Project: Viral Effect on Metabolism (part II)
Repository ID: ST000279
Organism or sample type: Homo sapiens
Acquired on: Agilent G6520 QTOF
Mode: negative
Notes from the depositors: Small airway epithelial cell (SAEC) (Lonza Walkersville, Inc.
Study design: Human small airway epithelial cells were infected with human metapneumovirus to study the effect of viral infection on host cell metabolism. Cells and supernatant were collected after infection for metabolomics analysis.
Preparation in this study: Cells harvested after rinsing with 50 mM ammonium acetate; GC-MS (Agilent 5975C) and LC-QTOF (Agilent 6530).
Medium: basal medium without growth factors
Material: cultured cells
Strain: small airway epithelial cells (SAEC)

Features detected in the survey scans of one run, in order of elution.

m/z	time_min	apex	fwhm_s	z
359.201	19.50	1.5e3	181	-
489.276	19.53	2.1e3	25	-
403.556	19.55	2.2e3	12	-
583.341	19.55	1.6e3	16	-
463.286	19.57	1.9e3	27	-
499.277	19.57	1.2e3	101	1
364.237	19.58	2.1e3	437	-
463.996	19.58	1.7e3	14	-
808.116	19.60	2.3e3	12	-
463.291	19.60	1.8e3	11	-
168.962	19.60	1.1e3	14	-
347.210	19.62	1.2e3	20	-
337.232	19.62	1.1e3	81	-
409.277	19.63	1.2e3	10	-
375.180	19.68	1.2e3	68	-
286.045	19.68	1.1e3	14	-
487.281	19.73	1.7e3	53	1
274.054	19.75	1.0e3	32	-
409.275	19.77	1.4e3	8	-
460.305	19.78	1.1e3	47	-
489.283	19.80	1.6e3	10	-
423.277	19.82	1.9e3	94	-
565.322	19.82	1.4e3	179	-
271.078	19.82	1.3e3	11	-
276.222	19.83	2.6e3	248	-
511.288	19.83	1.1e3	11	-
271.029	19.85	1.8e3	95	-
609.353	19.85	1.7e3	148	-
583.346	19.85	1.4e3	29	-
297.202	19.87	1.8e3	188	-
257.925	19.87	1.2e3	38	-
337.897	19.87	1.2e3	45	-
451.305	19.87	1.0e3	6	-
173.078	19.88	1.1e3	51	-
459.310	19.90	2.4e3	321	-
450.314	19.90	2.4e3	137	-
278.155	19.90	1.2e3	37	-
188.940	19.90	1.1e3	16	-
318.262	19.92	3.0e3	273	-
358.877	19.92	1.0e3	41	-
419.275	19.93	1.6e3	21	-
232.178	19.93	1.3e3	126	-
259.920	19.93	1.1e3	66	-
409.280	19.95	1.5e3	36	-
359.203	19.95	1.4e3	30	-
463.292	19.97	2.0e3	44	-
461.283	20.00	1.8e3	10	-
255.025	20.00	1.5e3	34	-
132.997	20.02	1.5e3	161	-
391.250	20.05	1.8e3	84	-
499.275	20.05	1.3e3	43	-
365.230	20.07	1.9e3	49	-
234.922	20.08	1.6e3	22	-
445.287	20.08	1.3e3	81	-
490.306	20.08	1.1e3	26	-
249.025	20.13	2.7e3	34	-
338.988	20.13	1.9e3	19	-
474.282	20.13	1.4e3	50	-
592.330	20.13	1.0e3	92	-
263.038	20.15	1.3e3	45	-
312.989	20.15	1.3e3	11	-
418.249	20.15	1.2e3	39	-
173.078	20.17	1.2e3	7	-
325.019	20.18	1.9e3	57	-
477.328	20.18	1.4e3	53	-
202.054	20.20	1.2e3	130	-
463.284	20.22	1.7e3	7	-
482.960	20.23	2.2e3	10	-
345.010	20.23	1.1e3	10	-
487.285	20.27	1.3e3	21	-
198.956	20.28	1.3e3	100	-
318.147	20.28	1.0e3	46	-
347.212	20.30	1.3e3	20	-
337.899	20.32	1.1e3	31	-
475.299	20.35	1.5e3	126	-
339.030	20.35	1.1e3	11	-
254.904	20.37	1.1e3	31	-
549.945	20.37	1.0e3	14	-
426.020	20.40	2.0e3	15	-
116.998	20.40	1.2e3	15	-
426.022	20.42	2.4e3	8	-
208.934	20.42	1.6e3	32	-
516.022	20.42	1.4e3	14	-
461.288	20.43	1.9e3	36	-
543.942	20.43	1.8e3	14	-
301.235	20.45	1.2e3	206	-
173.078	20.48	1.3e3	8	-
312.987	20.50	1.7e3	131	-
176.930	20.52	1.6e3	123	-
419.271	20.52	1.2e3	26	-
365.227	20.53	2.0e3	18	-
253.217	20.53	1.0e3	95	-
499.277	20.57	1.3e3	11	-
171.138	20.58	1.5e3	61	-
365.233	20.60	1.7e3	32	-
609.352	20.65	1.6e3	159	-
409.279	20.67	1.5e3	32	-
214.915	20.67	1.3e3	32	-
304.170	20.70	1.3e3	174	-
255.024	20.70	1.3e3	24	-
499.270	20.70	1.2e3	8	-
253.213	20.72	1.1e3	6	-
257.925	20.73	1.8e3	73	-
186.978	20.75	2.1e3	73	-
448.270	20.75	1.7e3	221	-
477.334	20.77	1.3e3	20	-
339.031	20.78	1.1e3	21	-
196.907	20.78	1.1e3	5	-
255.021	20.78	1.1e3	5	-
417.269	20.80	1.1e3	141	-
418.249	20.82	1.1e3	20	-
176.982	20.82	1.1e3	7	-
286.046	20.83	1.1e3	37	-
1062.019	20.85	1.1e3	466	-
419.270	20.85	1.1e3	34	-
116.998	20.87	1.1e3	7	-
188.939	20.87	1.0e3	22	-
473.279	20.88	2.5e3	109	-
418.254	20.88	1.2e3	23	-
489.288	20.90	1.3e3	6	-
375.180	20.92	1.2e3	52	-
347.211	20.93	1.2e3	150	-
255.025	20.95	1.1e3	20	-
191.019	20.98	1.2e3	9	-
275.104	20.98	1.2e3	29	-
461.289	21.00	1.9e3	26	-
565.321	21.00	1.1e3	71	-
489.281	21.02	1.7e3	32	-
419.274	21.02	1.2e3	33	-
195.035	21.03	1.1e3	8	-
460.305	21.03	1.0e3	30	-
365.234	21.05	1.7e3	43	-
123.034	21.05	1.2e3	130	-
259.921	21.07	1.3e3	66	-
176.977	21.07	1.0e3	7	-
338.894	21.08	1.2e3	24	-
339.031	21.08	1.0e3	10	-
423.276	21.12	1.9e3	41	-
330.996	21.13	1.4e3	151	-
274.881	21.13	1.3e3	101	-
477.328	21.13	1.1e3	58	-
461.287	21.17	1.7e3	17	-
215.037	21.18	1.1e3	9	-
543.959	21.22	1.3e3	11	-
249.025	21.23	2.8e3	136	-
186.975	21.25	2.7e3	22	-
325.021	21.25	1.7e3	169	-
489.283	21.25	1.3e3	13	-
352.860	21.25	1.0e3	7	-
255.021	21.27	1.1e3	22	-
391.246	21.28	1.5e3	17	-
591.335	21.32	1.5e3	27	-
583.341	21.33	1.2e3	39	-
409.283	21.35	1.1e3	10	-
337.233	21.37	1.1e3	70	-
195.036	21.37	1.0e3	12	-
477.335	21.38	1.0e3	8	-
195.033	21.42	1.2e3	12	-
288.912	21.47	1.2e3	11	-
205.052	21.47	1.0e3	18	-
263.037	21.50	1.4e3	80	-
215.034	21.50	1.1e3	72	-
197.032	21.50	1.1e3	13	-
205.054	21.52	1.3e3	95	-
339.031	21.52	1.1e3	5	-
168.964	21.52	1.0e3	34	-
409.278	21.55	1.1e3	99	-
463.285	21.57	1.4e3	21	-
255.025	21.58	1.2e3	38	-
288.908	21.58	1.0e3	7	-
489.270	21.60	1.3e3	10	-
419.271	21.60	1.2e3	4	-
260.920	21.63	1.1e3	54	-
451.309	21.65	1.1e3	34	-
331.001	21.65	1.0e3	10	-
380.904	21.67	1.0e3	28	-
234.923	21.68	2.3e3	116	-
423.275	21.68	1.6e3	97	-
255.021	21.68	1.2e3	10	-
307.013	21.68	1.1e3	25	-
318.261	21.72	2.5e3	119	-
198.956	21.72	1.5e3	94	-
196.907	21.72	1.0e3	5	-
391.252	21.73	1.2e3	12	-
254.023	21.73	1.2e3	65	-
191.020	21.75	1.1e3	70	-
461.288	21.77	2.0e3	49	-
419.276	21.77	1.0e3	5	-
176.980	21.80	1.1e3	70	-
241.217	21.82	1.0e3	46	-
463.286	21.85	1.4e3	42	-
195.033	21.85	1.3e3	21	-
263.040	21.85	1.3e3	5	-
352.855	21.87	1.3e3	68	-
489.280	21.90	1.4e3	16	-
211.064	21.90	1.1e3	24	-
450.314	21.92	1.8e3	56	-
263.036	21.92	1.5e3	11	-
489.274	21.97	1.3e3	14	-
318.147	21.97	1.1e3	33	-
297.202	21.98	1.3e3	36	-
196.903	22.00	1.0e3	4	-
271.083	22.02	1.4e3	7	-
391.252	22.02	1.3e3	6	-
583.341	22.02	1.1e3	15	-
365.230	22.03	1.2e3	5	-
157.123	22.05	1.9e3	190	-
356.992	22.07	1.8e3	12	1
608.382	22.07	1.1e3	29	-
339.029	22.07	1.0e3	26	-
288.910	22.08	1.6e3	21	-
286.047	22.12	1.5e3	78	-
337.232	22.12	1.1e3	10	-
440.873	22.13	1.6e3	19	-
255.024	22.17	1.3e3	17	-
432.264	22.18	1.5e3	92	-
271.080	22.18	1.4e3	67	-
254.905	22.18	1.3e3	105	-
365.236	22.20	1.1e3	11	-
176.978	22.23	1.3e3	10	-
489.284	22.23	1.2e3	13	-
260.918	22.25	1.2e3	25	-
475.302	22.25	1.2e3	40	-
215.035	22.25	1.0e3	20	-
263.040	22.27	1.5e3	21	-
380.902	22.27	1.3e3	35	-
608.388	22.27	1.1e3	8	-
345.014	22.28	1.3e3	130	-
198.957	22.30	1.5e3	20	-
202.054	22.30	1.1e3	32	-
288.909	22.32	1.6e3	15	-
450.309	22.32	1.5e3	17	-
264.952	22.32	1.3e3	11	-
591.335	22.32	1.3e3	59	-
398.865	22.32	1.0e3	15	-
330.997	22.35	1.3e3	44	-
171.138	22.38	1.5e3	126	-
196.903	22.40	1.5e3	8	-
337.234	22.40	1.1e3	62	-
435.284	22.42	2.3e3	65	-
263.041	22.42	1.4e3	9	-
176.930	22.47	2.1e3	104	-
461.289	22.47	1.5e3	39	-
275.106	22.52	1.2e3	98	-
345.010	22.52	1.1e3	10	-
288.914	22.53	1.6e3	14	-
255.023	22.55	1.3e3	30	-
271.083	22.55	1.2e3	6	-
274.881	22.62	1.6e3	60	-
191.022	22.63	1.1e3	10	-
196.904	22.65	1.1e3	11	-
489.285	22.65	1.1e3	8	-
168.964	22.67	1.5e3	33	-
463.292	22.67	1.3e3	35	-
254.901	22.67	1.2e3	9	-
591.341	22.68	1.0e3	11	-
391.246	22.72	1.1e3	10	-
473.277	22.77	1.6e3	43	-
196.996	22.77	1.5e3	15	-
260.918	22.78	1.6e3	15	-
195.034	22.78	1.4e3	62	-
450.312	22.78	1.3e3	49	-
605.997	22.80	1.1e3	373	-
254.956	22.83	1.0e3	43	-
116.999	22.85	1.3e3	15	-
364.234	22.87	1.2e3	12	-
297.029	22.90	1.2e3	84	-
196.903	22.90	1.2e3	9	-
288.915	22.92	1.8e3	14	-
432.268	22.92	1.1e3	5	-
191.020	22.93	1.4e3	101	-
476.839	22.93	1.1e3	35	-
418.251	22.93	1.0e3	47	-
134.972	22.95	2.0e3	299	-
255.025	22.95	1.1e3	9	-
358.879	22.98	2.1e3	201	-
312.899	22.98	1.0e3	25	-
216.920	23.00	1.1e3	34	-
294.887	23.02	1.6e3	11	-
255.022	23.03	1.2e3	20	-
168.965	23.05	1.1e3	8	-
955.971	23.07	3.1e3	5	-
284.267	23.07	2.1e3	343	-
253.217	23.07	1.6e3	8	-
227.202	23.07	1.5e3	29	-
337.237	23.07	1.5e3	8	-
957.969	23.07	1.3e3	4	-
241.217	23.07	1.2e3	38	-
439.874	23.07	1.2e3	75	-
225.076	23.08	1.2e3	12	-
281.246	23.08	1.2e3	11	-
119.136	23.08	1.1e3	101	-
419.268	23.08	1.0e3	46	-
288.910	23.10	1.8e3	32	-
432.264	23.10	1.5e3	17	-
448.268	23.15	1.4e3	53	-
195.032	23.17	1.6e3	24	-
609.351	23.17	1.5e3	85	-
304.170	23.17	1.1e3	35	-
263.039	23.18	1.4e3	46	-
270.933	23.18	1.1e3	14	-
260.919	23.20	1.4e3	53	-
167.025	23.20	1.1e3	67	-
475.300	23.20	1.0e3	58	-
249.024	23.22	2.9e3	27	-
255.026	23.22	1.3e3	17	-
354.855	23.22	1.1e3	68	-
168.967	23.23	1.1e3	8	-
202.055	23.27	1.1e3	41	-
288.910	23.30	1.7e3	10	-
357.995	23.30	1.1e3	42	-
215.035	23.32	1.2e3	71	-
155.060	23.33	1.2e3	172	-
288.914	23.35	1.7e3	16	-
365.244	23.35	1.1e3	39	-
417.272	23.38	1.2e3	10	-
270.933	23.38	1.1e3	14	-
255.023	23.40	1.3e3	45	-
473.282	23.42	1.6e3	16	-
254.953	23.42	1.0e3	12	-
202.053	23.43	1.2e3	111	-
391.245	23.43	1.2e3	9	-
337.234	23.47	1.3e3	52	-
440.871	23.48	2.8e3	159	-
270.881	23.48	2.4e3	124	-
198.956	23.48	1.7e3	74	-
473.278	23.48	1.6e3	90	-
380.903	23.48	1.5e3	92	-
176.979	23.48	1.3e3	21	-
435.284	23.50	1.6e3	25	-
448.987	23.53	1.1e3	126	-
196.931	23.53	1.1e3	14	-
216.919	23.55	1.1e3	27	-
116.998	23.60	1.2e3	13	-
288.910	23.62	2.0e3	9	-
312.902	23.65	1.2e3	46	-
450.313	23.65	1.2e3	77	-
234.046	23.67	1.1e3	43	-
137.936	23.68	1.7e3	179	-
195.034	23.72	1.7e3	72	-
318.887	23.73	1.5e3	104	-
286.099	23.73	1.1e3	25	-
288.912	23.75	2.0e3	39	-
297.028	23.75	1.6e3	54	-
263.038	23.75	1.6e3	38	-
307.014	23.75	1.1e3	9	-
325.020	23.77	1.1e3	6	-
254.959	23.77	1.0e3	6	-
174.059	23.78	2.4e3	202	-
132.997	23.78	1.6e3	114	-
351.092	23.78	1.0e3	18	-
196.993	23.80	1.9e3	74	-
94.981	23.82	1.5e3	76	-
461.288	23.83	1.4e3	56	-
114.926	23.85	1.4e3	75	-
220.065	23.87	1.0e3	33	-
116.998	23.88	1.2e3	15	-
270.935	23.88	1.1e3	20	-
198.954	23.90	1.5e3	9	-
364.888	23.90	1.4e3	34	-
262.074	23.90	1.1e3	14	-
435.280	23.93	1.5e3	5	1
294.893	23.93	1.4e3	6	-
254.957	23.93	1.1e3	32	-
518.848	23.95	1.8e3	120	-
608.382	23.95	1.1e3	162	-
325.020	23.97	1.7e3	13	-
380.905	23.97	1.4e3	5	-
216.922	23.97	1.0e3	16	-
398.862	23.98	1.9e3	143	-
260.919	23.98	1.7e3	29	-
180.995	23.98	1.1e3	11	-
592.331	23.98	1.0e3	45	-
356.994	24.00	2.6e3	169	1
270.881	24.00	2.0e3	66	-
215.036	24.00	1.1e3	65	-
475.841	24.02	1.9e3	94	-
196.996	24.02	1.4e3	4	-
463.289	24.02	1.0e3	38	-
249.025	24.03	2.8e3	70	-
198.960	24.03	1.1e3	8	-
214.914	24.07	2.2e3	156	-
155.060	24.07	1.3e3	24	-
390.964	24.07	1.2e3	52	-
202.055	24.08	1.1e3	9	-
176.978	24.10	1.2e3	44	-
192.069	24.12	1.6e3	55	-
583.345	24.15	1.1e3	20	-
435.286	24.17	1.6e3	30	-
312.987	24.18	2.8e3	158	-
311.901	24.18	1.1e3	90	-
476.843	24.18	1.1e3	14	-
255.023	24.20	1.5e3	56	-
225.079	24.20	1.0e3	11	-
263.041	24.23	1.5e3	32	-
121.130	24.23	1.4e3	46	-
271.078	24.23	1.3e3	5	-
325.022	24.23	1.2e3	21	-
270.933	24.23	1.2e3	20	-
297.201	24.23	1.0e3	56	-
